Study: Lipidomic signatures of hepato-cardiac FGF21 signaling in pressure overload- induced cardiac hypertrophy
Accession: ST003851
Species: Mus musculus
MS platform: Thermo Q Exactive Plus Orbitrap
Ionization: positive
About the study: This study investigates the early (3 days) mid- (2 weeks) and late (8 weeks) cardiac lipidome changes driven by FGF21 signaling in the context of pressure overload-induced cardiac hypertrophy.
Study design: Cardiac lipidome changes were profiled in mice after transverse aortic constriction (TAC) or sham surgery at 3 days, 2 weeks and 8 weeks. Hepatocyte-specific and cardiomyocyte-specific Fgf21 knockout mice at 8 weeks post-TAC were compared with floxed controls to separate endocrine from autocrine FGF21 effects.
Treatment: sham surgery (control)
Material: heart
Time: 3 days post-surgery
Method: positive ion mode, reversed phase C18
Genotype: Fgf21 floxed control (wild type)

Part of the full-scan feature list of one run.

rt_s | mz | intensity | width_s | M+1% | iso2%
879 | 370.2583 | 9.7e4 | 105 | - | -
879 | 473.3771 | 9.4e4 | 27 | - | -
879 | 478.3009 | 8.8e4 | 64 | - | -
879 | 380.2639 | 8.0e4 | 68 | - | -
879 | 428.3005 | 7.8e4 | 57 | - | -
879 | 490.3010 | 7.7e4 | 38 | - | -
879 | 444.3317 | 7.6e4 | 46 | - | -
879 | 414.2847 | 7.1e4 | 53 | - | -
880 | 709.7179 | 1.9e6 | 4 | 50 | -
880 | 695.5031 | 1.5e6 | 6 | 48 | -
880 | 830.6621 | 1.4e6 | 7 | 48 | -
880 | 694.6816 | 1.1e6 | 4 | - | -
880 | 1030.7815 | 5.4e5 | 6 | 65 | 27
880 | 577.5186 | 3.4e5 | 6 | - | -
880 | 793.5571 | 1.6e5 | 10 | - | -
880 | 458.3110 | 1.3e5 | 56 | - | -
880 | 334.1851 | 1.1e5 | 107 | - | -
880 | 938.7224 | 1.1e5 | 6 | - | -
880 | 432.2379 | 7.7e4 | 35 | - | -
882 | 786.7004 | 1.7e6 | 7 | 44 | -
882 | 800.7162 | 6.1e5 | 7 | 45 | -
882 | 502.3159 | 5.1e5 | 36 | 34 | -
882 | 758.6684 | 3.7e5 | 15 | - | -
882 | 1006.7870 | 2.1e5 | 7 | - | -
882 | 862.6922 | 1.6e5 | 9 | - | -
882 | 376.2688 | 1.4e5 | 70 | - | -
882 | 332.2061 | 1.4e5 | 37 | - | -
882 | 390.2845 | 1.4e5 | 120 | - | -
882 | 603.5348 | 1.1e5 | 7 | - | -
882 | 436.2905 | 9.4e4 | 70 | - | -
882 | 330.2638 | 9.0e4 | 72 | - | -
882 | 472.3269 | 8.8e4 | 64 | - | -
882 | 168.1018 | 8.8e4 | 187 | - | -
882 | 518.3322 | 8.0e4 | 68 | - | -
882 | 685.6167 | 7.1e4 | 7 | - | -
884 | 888.7068 | 3.5e5 | 19 | 79 | -
884 | 251.1961 | 1.0e5 | 12 | - | -
886 | 872.7101 | 1.8e6 | 16 | 73 | -
886 | 1488.9875 | 1.8e6 | 12 | 89 | -
886 | 1438.9716 | 1.0e6 | 6 | 93 | -
886 | 621.4874 | 8.9e5 | 10 | 41 | -
886 | 1058.8140 | 7.3e5 | 12 | 80 | -
886 | 571.4712 | 6.3e5 | 8 | - | -
886 | 1462.9711 | 5.9e5 | 10 | 85 | -
886 | 1421.9457 | 5.9e5 | 8 | 93 | -
886 | 651.5344 | 5.4e5 | 12 | - | -
886 | 1445.9459 | 3.5e5 | 6 | - | -
886 | 310.3095 | 3.0e5 | 26 | - | -
886 | 876.7059 | 1.3e5 | 15 | - | -
886 | 352.3052 | 9.8e4 | 68 | - | -
886 | 302.1957 | 9.5e4 | 289 | - | -
886 | 416.2144 | 7.7e4 | 61 | - | -
888 | 169.0855 | 1.3e6 | 8 | - | -
888 | 902.7211 | 9.1e5 | 6 | - | -
888 | 388.2548 | 8.6e5 | 8 | - | -
888 | 590.4271 | 7.9e5 | 6 | - | -
888 | 235.0959 | 7.0e5 | 6 | - | -
888 | 833.5807 | 3.6e5 | 6 | - | -
888 | 537.5346 | 3.5e5 | 14 | - | -
888 | 898.7278 | 3.3e5 | 13 | - | -
888 | 300.1440 | 2.1e5 | 252 | - | -
888 | 529.4130 | 1.9e5 | 25 | - | -
888 | 500.3708 | 1.7e5 | 116 | - | -
890 | 652.6586 | 8.1e5 | 6 | - | -
892 | 664.6591 | 1.3e6 | 6 | - | -
892 | 665.5131 | 3.4e5 | 6 | - | -
892 | 696.6861 | 2.5e5 | 6 | - | -
892 | 881.4713 | 2.2e5 | 6 | - | -
892 | 761.5884 | 1.7e5 | 36 | - | -
892 | 890.7791 | 1.6e5 | 19 | - | -
892 | 759.6364 | 1.6e5 | 34 | - | -
894 | 673.5181 | 1.5e6 | 9 | 49 | -
894 | 914.7223 | 1.0e6 | 6 | 63 | -
894 | 814.6900 | 5.5e5 | 13 | - | -
894 | 788.6728 | 4.5e5 | 29 | 53 | -
894 | 758.5685 | 2.8e5 | 41 | 54 | -
894 | 682.5396 | 2.5e5 | 17 | - | -
894 | 838.6911 | 2.4e5 | 23 | - | -
894 | 762.6602 | 2.0e5 | 12 | - | -
894 | 787.6036 | 1.7e5 | 41 | - | -
894 | 865.6901 | 1.7e5 | 11 | - | -
894 | 782.5688 | 1.6e5 | 39 | - | -
894 | 836.6079 | 1.2e5 | 13 | - | -
894 | 258.2784 | 1.0e5 | 17 | - | -
896 | 1397.9471 | 1.5e6 | 6 | - | -
896 | 905.7402 | 7.3e5 | 9 | - | -
896 | 792.5525 | 4.2e5 | 9 | 37 | -
896 | 813.6833 | 2.5e5 | 25 | - | -
896 | 211.1323 | 7.2e4 | 9 | - | -
898 | 864.7062 | 1.7e6 | 13 | 63 | -
898 | 1008.8013 | 1.2e6 | 9 | 91 | -
898 | 941.7186 | 8.2e5 | 11 | - | -
898 | 1084.8304 | 6.7e5 | 21 | 85 | -
898 | 891.7045 | 2.5e5 | 8 | - | -
898 | 773.6514 | 1.0e5 | 11 | - | -
901 | 833.4716 | 7.9e5 | 8 | 46 | -
901 | 850.4979 | 5.3e5 | 8 | 48 | -
901 | 603.5117 | 4.3e5 | 6 | - | -
901 | 851.4818 | 4.0e5 | 8 | - | -
901 | 888.7636 | 2.1e5 | 11 | - | -
901 | 839.6950 | 2.0e5 | 17 | - | -
901 | 842.7124 | 1.9e5 | 8 | - | -
901 | 228.1955 | 1.6e5 | 214 | - | -
901 | 704.5156 | 1.3e5 | 141 | - | -
901 | 852.7060 | 1.2e5 | 9 | - | -
903 | 634.5390 | 1.3e6 | 19 | 45 | -
903 | 916.7146 | 7.6e5 | 13 | 57 | -
903 | 982.7834 | 6.2e5 | 11 | - | -
903 | 874.7252 | 2.6e5 | 11 | - | -
903 | 712.6443 | 2.5e5 | 15 | - | -
903 | 290.1588 | 1.3e5 | 25 | - | -
905 | 1499.9899 | 1.5e6 | 11 | - | -
905 | 983.7820 | 8.9e5 | 9 | - | -
905 | 754.6486 | 5.8e5 | 9 | - | -
905 | 675.5345 | 3.0e5 | 9 | - | -
905 | 828.7066 | 2.5e5 | 11 | 63 | -
905 | 1429.9913 | 2.5e5 | 11 | - | -
905 | 928.7385 | 2.1e5 | 15 | - | -
905 | 226.1798 | 1.8e5 | 110 | - | -
905 | 830.5678 | 1.4e5 | 21 | - | -
907 | 1048.8302 | 1.5e6 | 13 | - | -
907 | 1033.7949 | 1.5e6 | 11 | - | -
907 | 904.7377 | 1.4e6 | 11 | 68 | -
907 | 1035.7921 | 7.8e5 | 13 | - | -
907 | 587.5030 | 7.7e5 | 8 | 42 | -
907 | 980.7689 | 7.5e5 | 11 | - | -
907 | 1086.8461 | 6.0e5 | 17 | 68 | -
907 | 764.6754 | 5.9e5 | 6 | - | -
907 | 1438.9799 | 5.4e5 | 13 | - | -
907 | 1114.8765 | 4.0e5 | 17 | - | -
907 | 1006.7840 | 3.2e5 | 6 | - | -
909 | 1060.8324 | 1.2e6 | 8 | 80 | -
909 | 1088.8618 | 7.3e5 | 13 | 71 | -
909 | 790.6915 | 6.6e5 | 8 | - | -
909 | 908.7699 | 6.1e5 | 15 | - | -
909 | 651.5351 | 4.9e5 | 9 | - | -
909 | 183.1011 | 1.2e5 | 25 | - | -
909 | 502.3727 | 1.2e5 | 21 | - | -
909 | 227.1271 | 1.1e5 | 25 | - | -
909 | 374.3408 | 1.0e5 | 23 | - | -
909 | 432.2369 | 9.7e4 | 25 | - | -
909 | 504.3522 | 9.6e4 | 19 | - | -
911 | 1416.9880 | 1.2e6 | 8 | - | -
911 | 574.4905 | 1.2e6 | 8 | - | -
911 | 547.4714 | 9.0e5 | 8 | - | -
911 | 930.7534 | 8.1e5 | 13 | 64 | -
911 | 858.7535 | 6.8e5 | 6 | - | -
911 | 168.1015 | 1.4e5 | 25 | - | -
911 | 274.1640 | 8.2e4 | 21 | - | -
913 | 1474.9739 | 1.4e6 | 11 | - | -
913 | 1050.8450 | 1.3e6 | 11 | 76 | -
913 | 954.7534 | 1.3e6 | 6 | - | -
913 | 959.7826 | 1.1e6 | 13 | - | -
913 | 880.7361 | 6.5e5 | 17 | 73 | -
913 | 339.2883 | 5.9e5 | 11 | - | -
913 | 1070.8157 | 4.3e5 | 11 | - | -
913 | 619.5290 | 3.9e5 | 13 | - | -
913 | 614.4814 | 1.2e5 | 21 | - | -
915 | 854.7223 | 9.2e5 | 8 | - | -
915 | 884.7697 | 8.6e5 | 8 | 76 | -
915 | 348.2006 | 1.1e5 | 25 | - | -
917 | 976.8311 | 1.2e6 | 8 | - | -
917 | 952.8316 | 1.0e6 | 8 | 64 | -
917 | 1090.8765 | 5.4e5 | 17 | - | -
917 | 909.7707 | 3.9e5 | 17 | - | -
917 | 195.1378 | 1.2e5 | 124 | - | -
920 | 1020.7741 | 6.9e5 | 10 | 71 | -
920 | 804.7071 | 2.1e5 | 10 | - | -
920 | 246.2421 | 1.4e5 | 44 | - | -
922 | 1046.8154 | 1.4e6 | 6 | 81 | -
922 | 1484.0372 | 7.9e5 | 12 | - | -
922 | 956.7682 | 7.8e5 | 15 | 80 | -
922 | 615.5341 | 7.0e5 | 8 | - | -
922 | 1200.8924 | 6.7e5 | 8 | 107 | -
922 | 330.3360 | 2.1e5 | 143 | - | -
924 | 936.7802 | 1.8e6 | 10 | 79 | -
924 | 856.7390 | 1.7e6 | 10 | - | -
924 | 1037.8346 | 1.7e6 | 8 | - | -
924 | 1064.8624 | 1.3e6 | 8 | - | -
924 | 910.7575 | 1.3e6 | 8 | - | -
924 | 982.7842 | 1.0e6 | 8 | - | -
924 | 1079.8821 | 8.6e5 | 6 | - | -
924 | 549.4870 | 3.2e5 | 12 | - | -
924 | 506.3323 | 1.8e5 | 219 | - | -
926 | 614.1327 | 1.6e6 | 8 | - | -
926 | 920.1958 | 1.2e6 | 6 | - | -
926 | 1419.0040 | 5.7e5 | 8 | 94 | -
926 | 766.6919 | 5.0e5 | 6 | - | -
926 | 153.0908 | 1.4e5 | 144 | - | -
928 | 577.5185 | 1.7e6 | 10 | 44 | -
928 | 1044.8560 | 6.3e5 | 14 | - | -
928 | 385.2726 | 4.7e5 | 14 | - | -
928 | 1002.8199 | 4.5e5 | 25 | - | -
928 | 1401.9774 | 4.5e5 | 8 | - | -
930 | 1080.8937 | 1.2e6 | 10 | 78 | -
930 | 958.7844 | 1.2e6 | 10 | 63 | -
930 | 604.5377 | 7.8e5 | 14 | - | -
930 | 932.7462 | 2.8e5 | 12 | - | -
932 | 1072.8311 | 7.5e5 | 6 | - | -
932 | 942.8126 | 3.6e5 | 8 | - | -
932 | 975.7394 | 3.5e5 | 16 | - | -
932 | 754.6917 | 2.0e5 | 10 | - | -
934 | 968.8267 | 1.5e6 | 6 | - | -
934 | 570.4578 | 1.8e5 | 212 | - | -
936 | 502.3162 | 7.1e5 | 235 | - | -
936 | 1485.0493 | 3.9e5 | 17 | 78 | -
936 | 448.2903 | 3.0e5 | 225 | - | -
936 | 424.3625 | 2.3e5 | 129 | - | -
936 | 780.7074 | 2.1e5 | 10 | - | -
936 | 392.2638 | 2.1e5 | 219 | - | -
936 | 272.1848 | 1.9e5 | 60 | - | -
936 | 464.3220 | 1.8e5 | 208 | - | -
936 | 394.3518 | 1.8e5 | 17 | - | -
936 | 332.2060 | 1.7e5 | 21 | - | -
936 | 358.3676 | 1.7e5 | 264 | - | -
936 | 502.3364 | 1.6e5 | 17 | - | -
936 | 183.1012 | 1.5e5 | 12 | - | -
936 | 504.3160 | 1.4e5 | 204 | - | -
938 | 1056.8344 | 1.1e6 | 14 | 67 | 28
938 | 1228.9237 | 7.6e5 | 8 | 62 | -
938 | 806.7232 | 7.6e5 | 8 | - | -
938 | 1069.8965 | 4.4e5 | 29 | - | -
938 | 450.3052 | 2.2e5 | 44 | - | -
938 | 195.1223 | 1.8e5 | 83 | - | -
938 | 422.2741 | 1.4e5 | 16 | - | -
940 | 1056.8942 | 1.7e6 | 8 | 70 | -
940 | 1430.0080 | 1.7e6 | 10 | 86 | 37
940 | 1421.0198 | 1.5e6 | 14 | 91 | -
940 | 984.8006 | 1.1e6 | 10 | 80 | -
940 | 1403.9943 | 9.1e5 | 8 | 86 | -
940 | 1028.8629 | 5.7e5 | 8 | - | -
940 | 977.7555 | 3.2e5 | 14 | 78 | -
940 | 1459.0306 | 2.1e5 | 33 | - | -
940 | 652.6713 | 1.9e5 | 39 | - | -
940 | 358.2579 | 1.7e5 | 42 | - | -
940 | 366.2477 | 1.4e5 | 10 | - | -
942 | 1474.0528 | 1.7e6 | 10 | - | -
942 | 1482.0380 | 1.5e6 | 10 | 83 | -
942 | 1022.7907 | 1.4e6 | 8 | - | -
942 | 1066.8789 | 1.2e6 | 8 | - | -
942 | 1457.0259 | 1.1e6 | 10 | - | -
942 | 1080.8945 | 9.4e5 | 6 | - | -
942 | 503.3196 | 2.2e5 | 233 | - | -
944 | 953.7556 | 1.7e6 | 8 | 63 | -
944 | 1018.8473 | 1.5e6 | 16 | 70 | 76
944 | 1006.8514 | 1.4e6 | 18 | 69 | -
944 | 1033.8696 | 7.0e5 | 14 | - | -
944 | 953.7286 | 5.0e5 | 10 | - | -
944 | 462.3059 | 2.7e5 | 222 | - | -
944 | 631.5670 | 2.3e5 | 18 | - | -
944 | 275.2766 | 2.2e5 | 52 | - | -
944 | 402.2483 | 1.6e5 | 207 | - | -
944 | 408.2952 | 1.4e5 | 217 | - | -
946 | 934.7616 | 1.1e6 | 6 | 58 | -
946 | 768.7076 | 9.4e5 | 8 | 52 | -
946 | 1082.9065 | 4.8e5 | 35 | 61 | -
946 | 1049.8341 | 4.4e5 | 25 | - | -
946 | 961.7739 | 3.9e5 | 21 | - | -
948 | 1024.8053 | 1.1e6 | 10 | 60 | -
948 | 905.8361 | 1.1e6 | 8 | - | -
948 | 986.8153 | 5.0e5 | 16 | - | -
948 | 1094.9104 | 4.1e5 | 10 | - | -
948 | 1471.9596 | 1.7e5 | 33 | - | -
950 | 415.2111 | 4.3e5 | 262 | - | -
950 | 418.2796 | 4.0e5 | 222 | - | -
950 | 882.7389 | 4.0e5 | 12 | - | -
950 | 492.3165 | 1.6e5 | 204 | - | -
950 | 432.2584 | 1.5e5 | 18 | - | -
950 | 246.2422 | 1.5e5 | 14 | - | -
950 | 478.3004 | 1.5e5 | 29 | - | -
952 | 651.5345 | 1.4e6 | 8 | - | -
952 | 186.0578 | 1.2e6 | 125 | - | -
952 | 274.2732 | 1.0e6 | 128 | - | -
952 | 302.3046 | 3.6e5 | 14 | - | -
952 | 228.1954 | 1.6e5 | 18 | - | -
952 | 330.2279 | 1.4e5 | 191 | - | -
954 | 967.8253 | 1.2e6 | 18 | - | -
954 | 1423.0355 | 7.6e5 | 10 | 72 | 36
954 | 980.8348 | 6.1e5 | 12 | - | -
954 | 782.7235 | 6.1e5 | 10 | - | -
954 | 1406.0092 | 5.0e5 | 8 | 101 | -
954 | 1433.0272 | 2.6e5 | 8 | - | -
954 | 434.2745 | 2.0e5 | 233 | - | -
954 | 565.5661 | 1.7e5 | 41 | - | -
954 | 472.3270 | 1.3e5 | 193 | - | -
957 | 953.7558 | 1.6e6 | 8 | - | -
957 | 956.8047 | 1.1e6 | 16 | - | -
957 | 979.7712 | 9.6e5 | 12 | 74 | -
957 | 808.7394 | 6.5e5 | 8 | 55 | -
957 | 1070.9088 | 4.9e5 | 14 | 87 | -
957 | 1084.8663 | 4.1e5 | 10 | 71 | -
957 | 1476.0682 | 3.6e5 | 10 | - | -
957 | 1450.0522 | 3.5e5 | 10 | 72 | -
957 | 406.2795 | 3.5e5 | 210 | - | -
957 | 1047.8831 | 2.5e5 | 16 | - | -
957 | 356.2429 | 1.4e5 | 187 | - | -
959 | 1000.8056 | 1.1e6 | 10 | 56 | -
959 | 225.2087 | 3.7e5 | 12 | - | -
959 | 434.3105 | 2.5e5 | 47 | - | -
959 | 376.2688 | 2.1e5 | 230 | - | -
959 | 416.2639 | 1.8e5 | 217 | - | -
959 | 386.2893 | 9.8e4 | 12 | - | -
961 | 929.7561 | 1.7e6 | 18 | 74 | -
961 | 955.7711 | 1.6e6 | 16 | 85 | -
961 | 966.8221 | 1.4e6 | 18 | - | -
961 | 928.8095 | 8.9e5 | 16 | - | -
961 | 1008.8662 | 7.6e5 | 10 | 74 | -
961 | 995.8532 | 7.0e5 | 18 | - | -
961 | 1022.8727 | 3.9e5 | 10 | - | -
961 | 502.3370 | 1.9e5 | 182 | - | -
961 | 460.2902 | 1.8e5 | 208 | - | -
961 | 358.2580 | 1.6e5 | 8 | - | -
961 | 788.6162 | 1.5e5 | 35 | - | -
961 | 332.2065 | 1.4e5 | 61 | - | -
963 | 981.7870 | 1.3e6 | 16 | 62 | -
963 | 450.3061 | 2.1e5 | 96 | - | -
963 | 386.2534 | 1.7e5 | 185 | - | -
963 | 468.3888 | 1.5e5 | 51 | - | -
963 | 458.3476 | 1.2e5 | 182 | - | -
965 | 906.8458 | 1.2e6 | 10 | 52 | -
965 | 988.8315 | 1.1e6 | 10 | - | -
965 | 1052.8616 | 1.0e6 | 12 | 74 | -
965 | 962.7906 | 6.2e5 | 8 | - | -
967 | 551.5030 | 1.8e6 | 12 | - | -
967 | 474.2842 | 2.9e5 | 98 | - | -
967 | 346.2216 | 2.8e5 | 68 | - | -
967 | 390.2482 | 2.7e5 | 219 | - | -
967 | 228.1956 | 2.4e5 | 171 | - | -
967 | 275.2767 | 2.4e5 | 29 | - | -
967 | 195.1379 | 1.3e5 | 175 | - | -
967 | 432.2373 | 1.3e5 | 29 | - | -
967 | 614.4835 | 1.2e5 | 14 | - | -
969 | 984.8668 | 1.7e6 | 10 | 66 | -
969 | 1010.8800 | 9.9e5 | 12 | - | -
969 | 930.8248 | 8.9e5 | 8 | - | -
969 | 909.7882 | 6.3e5 | 12 | - | -
969 | 167.1178 | 4.4e5 | 220 | - | -
969 | 239.1484 | 2.7e5 | 74 | - | -
969 | 537.5347 | 2.2e5 | 58 | - | -
969 | 939.7950 | 2.2e5 | 16 | - | -
969 | 179.1065 | 1.9e5 | 184 | - | -
969 | 420.2589 | 1.7e5 | 210 | - | -
969 | 458.3111 | 1.6e5 | 200 | - | -
969 | 792.5529 | 1.4e5 | 29 | - | -
969 | 414.2847 | 1.3e5 | 180 | - | -
969 | 227.1276 | 1.3e5 | 171 | - | -
969 | 432.2591 | 1.2e5 | 175 | - | -
971 | 1061.9288 | 1.3e6 | 8 | - | -
971 | 404.2635 | 3.7e5 | 31 | - | -
971 | 394.2792 | 2.2e5 | 80 | - | -
971 | 376.2325 | 2.2e5 | 206 | - | -
971 | 446.2747 | 1.4e5 | 205 | - | -
971 | 444.3319 | 1.3e5 | 175 | - | -
971 | 534.3635 | 1.3e5 | 173 | - | -
973 | 1044.8947 | 1.6e6 | 12 | 72 | -
973 | 810.7549 | 1.6e6 | 8 | 57 | -
973 | 1072.9258 | 1.1e6 | 8 | 72 | -
973 | 1086.9419 | 8.0e5 | 12 | 88 | -
973 | 360.2380 | 3.4e5 | 222 | - | -
973 | 880.8330 | 2.5e5 | 12 | - | -
973 | 370.2583 | 1.5e5 | 181 | - | -
975 | 932.8069 | 1.1e6 | 8 | 66 | -
975 | 863.7751 | 4.9e5 | 29 | - | -
975 | 374.2532 | 3.3e5 | 219 | - | -
975 | 227.2058 | 2.1e5 | 21 | - | -
975 | 1040.8617 | 2.0e5 | 8 | - | -
975 | 488.3216 | 1.8e5 | 211 | - | -
975 | 239.2243 | 1.7e5 | 8 | - | -
975 | 787.6683 | 1.3e5 | 23 | - | -
975 | 452.3943 | 1.1e5 | 184 | - | -
977 | 926.7971 | 1.5e6 | 8 | - | -
977 | 957.7867 | 1.3e6 | 8 | 72 | -
977 | 983.8026 | 1.2e6 | 8 | 87 | -
977 | 1054.8785 | 8.4e5 | 10 | 65 | -
977 | 176.1391 | 1.1e5 | 46 | - | -
979 | 960.8373 | 4.2e5 | 10 | - | -
979 | 625.5188 | 1.3e5 | 12 | - | -
981 | 866.8173 | 1.5e6 | 6 | - | -
981 | 960.8681 | 1.0e6 | 10 | - | -
981 | 1016.8633 | 8.8e5 | 8 | - | -
981 | 908.8630 | 5.7e5 | 17 | 76 | -
981 | 1080.8932 | 2.9e5 | 19 | - | -
981 | 422.2753 | 1.6e5 | 182 | - | -
981 | 372.2376 | 1.2e5 | 167 | - | -
983 | 970.8540 | 1.4e6 | 8 | - | -
983 | 629.5498 | 1.0e6 | 12 | - | -
983 | 986.8827 | 9.8e5 | 10 | - | -
983 | 575.5028 | 7.6e5 | 8 | - | -
983 | 1000.8891 | 7.4e5 | 6 | - | -
983 | 153.0909 | 1.6e5 | 184 | - | -
983 | 362.2166 | 1.5e5 | 187 | - | -
983 | 490.3010 | 1.2e5 | 168 | - | -
983 | 334.2212 | 1.2e5 | 19 | - | -
983 | 316.2114 | 1.1e5 | 163 | - | -
985 | 1004.8377 | 1.5e6 | 8 | 72 | -
985 | 959.8023 | 1.1e6 | 10 | 69 | -
985 | 1009.8178 | 4.1e5 | 15 | 84 | -
985 | 778.5895 | 1.8e5 | 114 | - | -
985 | 342.2269 | 1.3e5 | 171 | - | -
985 | 548.3794 | 1.2e5 | 165 | - | -
